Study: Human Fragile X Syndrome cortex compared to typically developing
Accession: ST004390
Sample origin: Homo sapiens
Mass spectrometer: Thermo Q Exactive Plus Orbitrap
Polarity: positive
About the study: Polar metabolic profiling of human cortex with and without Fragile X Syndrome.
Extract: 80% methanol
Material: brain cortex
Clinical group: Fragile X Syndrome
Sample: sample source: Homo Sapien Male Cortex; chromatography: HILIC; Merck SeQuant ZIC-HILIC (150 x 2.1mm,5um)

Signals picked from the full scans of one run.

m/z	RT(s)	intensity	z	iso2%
170.042	546	1.1e5	-	-
101.060	546	9.7e4	-	-
279.101	546	8.8e4	-	-
112.051	547	2.6e5	-	-
156.085	547	2.3e5	-	-
664.740	547	2.3e5	-	-
284.053	547	1.9e5	-	-
511.096	547	1.5e5	-	-
72.045	547	7.3e4	-	-
712.078	549	3.7e5	-	-
712.293	549	2.3e5	-	-
204.087	549	1.8e5	-	-
188.055	549	1.3e5	-	-
310.113	549	1.2e5	-	-
292.102	549	7.6e4	-	-
305.080	550	1.8e5	-	-
124.059	550	1.3e5	-	-
243.108	550	8.8e4	-	-
303.067	550	7.8e4	-	-
124.041	550	7.2e4	-	-
178.009	552	2.3e5	-	-
275.135	552	1.6e5	-	-
324.059	552	1.3e5	-	-
271.090	552	1.1e5	-	-
270.100	552	9.9e4	-	-
249.063	552	9.7e4	-	-
197.041	552	8.0e4	-	-
182.165	552	7.6e4	-	-
193.036	552	7.0e4	-	-
116.062	552	5.4e4	-	-
830.508	553	1.8e5	-	-
297.034	553	1.7e5	-	-
138.055	553	1.4e5	-	-
113.000	553	1.0e5	-	-
101.071	553	8.9e4	-	-
205.082	555	4.9e5	-	-
298.101	555	3.0e5	-	-
608.089	555	1.2e5	-	-
369.199	555	9.7e4	-	-
76.076	555	7.3e4	-	-
190.082	555	6.8e4	-	-
146.027	556	4.7e5	-	-
212.087	556	3.5e5	-	-
664.606	556	2.9e5	-	-
198.076	556	2.4e5	-	-
298.052	556	2.0e5	-	-
259.092	556	1.0e5	-	-
333.140	556	9.1e4	-	-
100.022	556	8.0e4	-	-
320.034	556	6.7e4	-	-
156.158	556	6.3e4	-	-
365.105	557	2.0e5	-	-
204.226	557	1.4e5	-	-
233.126	557	1.3e5	-	-
140.011	557	6.6e4	-	-
664.807	559	2.6e5	-	-
314.075	559	1.5e5	-	-
290.171	559	7.4e4	-	-
126.103	560	1.1e5	-	-
227.064	560	8.5e4	-	-
109.076	560	7.8e4	-	-
234.077	562	3.1e5	-	-
250.051	562	2.2e5	-	-
347.192	562	1.1e5	-	-
241.985	562	9.2e4	-	-
300.059	562	8.2e4	-	-
282.035	562	7.9e4	-	-
594.106	562	6.7e4	-	-
272.135	562	6.7e4	-	-
277.199	562	6.3e4	-	-
258.145	562	5.8e4	-	-
83.050	562	5.5e4	-	-
159.149	563	4.1e5	-	-
260.053	563	1.7e5	-	-
284.085	563	1.6e5	-	-
263.013	563	1.6e5	-	-
347.229	563	1.5e5	-	-
257.074	563	1.1e5	-	-
125.038	563	9.5e4	-	-
312.178	563	9.4e4	-	-
97.992	563	9.0e4	-	-
271.143	563	7.9e4	-	-
364.994	563	6.6e4	-	-
156.102	563	6.3e4	-	-
256.263	563	5.4e4	-	-
205.022	565	1.3e5	-	-
383.105	565	1.2e5	-	-
711.793	565	1.1e5	-	-
377.203	565	9.9e4	-	-
278.987	565	7.0e4	-	-
179.982	565	5.4e4	-	-
118.082	565	5.0e4	-	-
140.126	565	4.5e4	-	-
232.140	566	5.8e5	-	-
164.008	566	5.5e5	-	-
261.156	566	2.1e5	-	-
148.072	566	2.1e5	-	-
191.139	566	2.0e5	-	-
289.162	566	1.5e5	-	-
185.990	566	1.5e5	-	-
